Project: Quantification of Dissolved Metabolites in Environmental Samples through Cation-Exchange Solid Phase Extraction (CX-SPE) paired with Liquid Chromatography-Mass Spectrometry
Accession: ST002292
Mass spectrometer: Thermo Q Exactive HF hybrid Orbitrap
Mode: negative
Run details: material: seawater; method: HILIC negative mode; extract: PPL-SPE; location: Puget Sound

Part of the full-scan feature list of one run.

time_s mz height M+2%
289 115.029 8.5e4 -
289 204.089 8.1e4 -
289 176.082 7.8e4 -
289 218.104 7.6e4 -
289 140.046 7.5e4 -
289 205.073 7.4e4 -
289 230.105 7.3e4 -
289 117.019 6.9e4 -
289 149.083 6.5e4 -
289 201.089 6.5e4 -
289 229.084 6.2e4 -
289 191.057 6.2e4 -
289 151.051 5.9e4 -
289 154.061 5.3e4 -
289 219.088 5.3e4 -
289 251.105 5.3e4 -
289 158.035 5.2e4 -
289 115.050 5.2e4 -
289 175.097 4.7e4 -
289 253.084 4.5e4 -
289 239.093 4.4e4 -
289 138.055 4.3e4 -
289 126.030 4.3e4 -
289 125.071 4.2e4 -
290 146.071 3.1e5 -
290 135.097 2.6e5 -
290 162.078 2.2e5 -
290 89.013 2.1e5 -
290 225.089 1.6e5 -
290 135.030 1.0e5 -
290 390.176 9.7e4 -
290 227.105 9.4e4 -
290 164.046 8.7e4 -
290 98.035 8.6e4 -
290 237.089 7.8e4 -
290 193.072 7.4e4 -
290 93.045 6.8e4 -
290 172.051 6.2e4 -
290 129.030 5.0e4 -
290 240.089 4.9e4 -
290 61.010 5.5e4 -
290 109.941 4.7e4 -
290 149.076 4.4e4 -
291 210.071 5.9e4 -
292 212.019 6.7e4 -
293 164.065 1.6e5 -
293 61.027 8.3e4 -
293 181.096 6.7e4 -
294 164.071 2.4e5 -
294 61.998 7.2e4 -
295 167.053 1.3e5 -
295 239.093 4.9e4 -
296 61.115 1.3e5 -
296 134.046 1.1e5 -
296 211.073 5.8e4 -
296 218.068 5.6e4 -
296 195.066 4.7e4 -
296 211.061 4.4e4 -
297 66.009 3.4e5 -
297 90.009 2.9e5 -
297 93.008 2.6e5 -
297 116.024 2.1e5 -
297 108.019 2.1e5 -
297 149.046 2.0e5 -
297 185.082 1.7e5 -
297 69.008 1.6e5 -
297 104.024 1.4e5 -
297 160.062 1.2e5 -
297 172.121 1.1e5 -
297 92.032 1.0e5 -
297 137.046 9.3e4 -
297 94.040 9.0e4 -
297 174.067 8.2e4 -
297 230.105 7.8e4 -
297 243.100 7.1e4 -
297 162.030 5.0e4 -
297 205.072 5.0e4 -
297 94.997 4.8e4 -
297 176.094 4.5e4 -
298 61.036 6.3e4 -
298 312.012 5.4e4 -
300 61.027 6.7e4 -
300 94.962 5.0e4 -
303 196.074 4.7e4 -
304 78.918 5.7e4 -
304 144.975 4.5e4 -
305 174.048 9.1e4 -
305 154.025 5.2e4 -
305 420.170 5.0e4 -
306 61.017 2.1e5 -
306 61.115 1.5e5 -
306 381.204 1.2e5 -
306 471.943 5.2e4 -
306 212.876 4.8e4 -
306 97.028 4.7e4 -
307 119.034 8.0e4 -
308 76.987 9.8e4 -
308 181.051 4.7e4 -
310 61.001 2.9e5 -
312 93.000 5.0e4 -
312 94.997 4.8e4 -
312 129.060 4.6e4 -
313 141.000 1.5e5 -
313 167.053 1.1e5 -
313 61.027 7.8e4 -
313 167.034 6.3e4 -
313 124.039 4.3e4 -
314 227.078 6.9e4 -
314 176.094 6.0e4 -
315 103.039 7.5e4 -
315 68.024 5.5e4 -
315 155.946 5.4e4 -
316 171.831 5.2e4 -
317 92.032 7.8e4 -
317 212.132 7.5e4 -
317 157.011 6.0e4 -
317 215.105 4.8e4 -
318 212.015 6.2e4 -
318 194.906 6.1e4 -
318 259.083 4.8e4 -
319 177.078 3.5e5 -
319 111.055 3.5e5 -
319 96.056 3.2e5 -
319 134.071 2.7e5 -
319 121.040 2.6e5 -
319 97.040 2.6e5 -
319 198.078 2.2e5 -
319 69.008 1.9e5 -
319 123.067 1.9e5 -
319 190.073 1.9e5 -
319 94.040 1.4e5 -
319 104.024 1.4e5 -
319 160.062 1.4e5 -
319 137.035 1.3e5 -
319 151.062 1.2e5 -
319 79.029 1.1e5 -
319 84.008 1.1e5 -
319 158.046 1.1e5 -
319 204.089 1.0e5 -
319 169.052 9.5e4 -
319 122.071 9.2e4 -
319 199.073 9.1e4 -
319 188.057 9.0e4 -
319 176.057 8.9e4 -
319 134.059 8.8e4 -
319 135.030 8.7e4 -
319 84.044 8.7e4 -
319 138.030 8.0e4 -
319 142.040 7.1e4 -
319 137.046 7.0e4 -
319 126.030 6.8e4 -
319 125.071 6.8e4 -
319 178.073 5.9e4 -
319 96.019 5.9e4 -
319 172.070 5.4e4 -
319 101.035 5.3e4 -
320 90.009 3.4e5 -
320 65.997 3.1e5 -
320 108.056 3.0e5 -
320 162.067 2.7e5 -
320 93.008 2.7e5 -
320 146.071 2.7e5 -
320 189.078 2.6e5 -
320 135.067 2.4e5 -
320 149.046 2.3e5 -
320 108.019 2.0e5 -
320 67.029 2.0e5 -
320 202.073 1.7e5 -
320 184.062 1.5e5 -
320 216.089 1.4e5 -
320 111.019 1.4e5 -
320 119.060 1.3e5 -
320 225.089 1.3e5 -
320 174.067 1.2e5 -
320 119.024 1.2e5 -
320 191.093 1.1e5 -
320 164.082 1.0e5 -
320 148.062 9.9e4 -
320 98.035 9.8e4 -
320 228.089 9.7e4 -
320 164.046 9.7e4 -
320 84.019 8.4e4 -
320 187.073 8.2e4 -
320 117.045 7.9e4 -
320 149.083 7.3e4 -
320 123.019 7.2e4 -
320 201.089 7.0e4 -
320 178.062 6.8e4 -
320 232.084 6.5e4 -
320 205.073 6.3e4 -
320 252.100 5.9e4 -
320 251.105 5.5e4 -
320 181.051 5.3e4 -
320 269.116 5.3e4 -
320 165.041 5.2e4 -
320 137.071 4.9e4 -
320 240.100 4.8e4 -
320 112.051 4.7e4 -
320 211.278 4.3e4 -
321 218.068 6.0e4 -
321 312.172 5.8e4 -
322 116.933 2.3e5 -
322 283.638 8.0e4 -
322 227.075 6.7e4 -
322 218.105 5.6e4 -
322 248.080 5.1e4 -
322 170.046 4.9e4 -
322 247.061 4.2e4 -
323 254.104 4.9e4 -
324 158.126 5.7e4 -
325 212.017 7.6e4 -
325 257.240 4.9e4 -
325 267.100 4.8e4 -
327 144.056 2.5e5 -
327 89.013 1.7e5 -
327 133.040 1.4e5 -
327 156.056 1.3e5 -
327 176.082 8.2e4 -
327 227.105 7.7e4 -
327 255.100 6.4e4 -
327 421.169 4.5e4 -
328 107.024 3.6e5 -
328 175.062 3.3e5 -
328 173.083 2.8e5 -
328 172.062 2.7e5 -
328 116.024 2.1e5 -
328 162.078 2.1e5 -
328 174.078 2.1e5 -
328 161.083 2.0e5 -
328 161.046 1.8e5 -
328 160.051 1.6e5 -
328 183.067 1.5e5 -
328 135.055 1.5e5 -
328 200.094 1.5e5 -
328 146.035 1.5e5 -
328 113.035 1.4e5 -
328 110.043 1.3e5 -
328 188.094 1.3e5 -
328 165.077 1.2e5 -
328 133.059 1.2e5 -
328 117.019 1.2e5 -
328 158.072 1.1e5 -
328 120.019 1.0e5 -
328 179.057 1.0e5 -
328 151.062 1.0e5 -
328 115.029 1.0e5 -
328 139.050 9.6e4 -
328 101.023 9.4e4 -
328 140.046 8.6e4 -
328 229.084 8.4e4 -
328 108.039 8.4e4 -
328 243.100 7.9e4 -
328 200.057 7.7e4 -
328 93.045 7.7e4 -
328 172.051 7.3e4 -
328 230.105 7.2e4 -
328 242.105 6.8e4 -
328 121.059 6.1e4 -
328 147.056 6.1e4 -
328 180.077 5.8e4 -
328 115.050 5.5e4 -
328 241.084 5.5e4 -
328 189.089 5.4e4 -
328 154.061 5.0e4 -
328 160.070 4.6e4 -
328 149.071 4.4e4 -
328 119.043 4.4e4 -
330 171.831 5.2e4 -
330 185.154 4.8e4 -
330 255.088 4.5e4 -
330 215.082 4.3e4 -
332 61.017 1.5e5 -
332 100.960 4.7e4 -
333 239.093 5.1e4 -
336 167.053 1.1e5 -
336 211.278 4.3e4 -
336 87.019 4.2e4 -
337 61.115 1.4e5 -
337 212.876 4.4e4 -
339 61.017 2.8e5 -
339 61.027 6.8e4 -
339 147.030 6.0e4 -
339 82.960 5.0e4 -
339 212.236 5.0e4 -
339 178.062 5.0e4 -
339 164.065 4.3e4 -
340 96.984 2.1e5 -
340 211.912 5.7e4 -
340 241.217 4.9e4 -
340 151.051 4.5e4 -
340 127.075 4.4e4 -
340 94.931 4.3e4 -
341 187.073 5.7e4 -
341 420.170 5.5e4 -
342 233.155 6.0e4 -
342 252.100 4.6e4 -
342 292.192 4.4e4 -
343 61.002 7.3e4 -
343 134.894 4.6e4 -
345 90.009 2.7e5 -
345 89.013 1.5e5 -
345 174.078 1.3e5 -
345 210.078 1.2e5 -
345 146.046 4.4e4 -
347 169.833 7.3e4 -
347 167.836 6.3e4 -
347 247.061 4.5e4 -
347 285.271 4.3e4 -
347 167.053 1.0e5 -
347 94.962 4.5e4 -
348 218.068 4.4e4 -
350 61.010 4.2e4 -
350 212.236 4.2e4 -
351 168.030 4.2e4 -
352 129.091 8.4e4 -
352 211.097 4.3e4 -
353 122.035 3.4e5 -
353 61.017 2.5e5 -
353 173.083 2.3e5 -
353 227.202 2.3e5 -
353 108.019 1.7e5 -
353 225.089 1.5e5 -
353 211.073 7.5e4 -
353 193.073 7.5e4 -
353 76.987 6.4e4 -
353 221.154 6.1e4 -
353 149.083 5.8e4 -
353 172.070 5.7e4 -
353 147.056 5.5e4 -
353 146.054 5.1e4 -
353 196.074 4.7e4 -
353 94.004 4.5e4 -
354 248.054 1.1e5 -
354 238.128 8.0e4 -
354 61.036 6.0e4 -
355 224.013 1.1e5 -
355 257.240 6.0e4 -
355 109.941 4.9e4 -
357 229.063 5.6e4 -
357 91.039 4.9e4 -
360 241.072 6.0e4 -
360 131.060 4.4e4 -
361 182.046 5.5e4 -
361 140.985 5.1e4 -
361 198.954 4.8e4 -
362 61.998 7.0e4 -
362 212.018 6.6e4 -
363 61.115 1.3e5 -
364 61.027 7.2e4 -
364 117.019 4.7e4 -
364 228.070 4.2e4 -
365 212.130 6.3e4 -
366 122.035 2.6e5 -
366 66.009 2.1e5 -
366 123.067 1.3e5 -
366 174.078 1.0e5 -
366 160.062 8.3e4 -
366 110.043 6.8e4 -
366 146.054 5.4e4 -
366 147.030 5.1e4 -
367 108.019 1.3e5 -
367 69.008 9.8e4 -
367 94.040 7.6e4 -
367 150.030 6.8e4 -
367 146.046 5.8e4 -
367 328.046 4.4e4 -
368 227.075 6.4e4 -
371 167.053 1.2e5 -
371 61.115 1.1e5 -
371 61.998 6.6e4 -
373 147.019 4.8e4 -
374 138.055 4.3e4 -
375 61.017 3.0e5 -
375 212.237 6.0e4 -
376 159.030 4.7e4 -
377 121.059 5.4e4 -
377 339.200 2.4e5 -
377 235.121 1.8e5 -
377 293.176 1.5e5 -
377 119.024 1.4e5 -
377 473.283 1.3e5 -
377 297.153 1.3e5 -
377 134.864 1.2e5 -
377 265.148 1.0e5 -
377 281.249 8.2e4 -
377 474.287 6.7e4 -
377 176.057 6.2e4 -
377 187.097 6.0e4 -
377 251.105 5.8e4 -
377 170.082 5.6e4 -
377 178.054 5.4e4 -
377 68.024 5.2e4 -
377 328.156 5.0e4 -
377 193.073 4.8e4 -
377 277.145 4.4e4 -
377 252.100 4.4e4 -
377 242.104 4.3e4 -
378 167.053 1.2e5 -
378 421.170 5.3e4 -
378 76.003 4.6e4 -
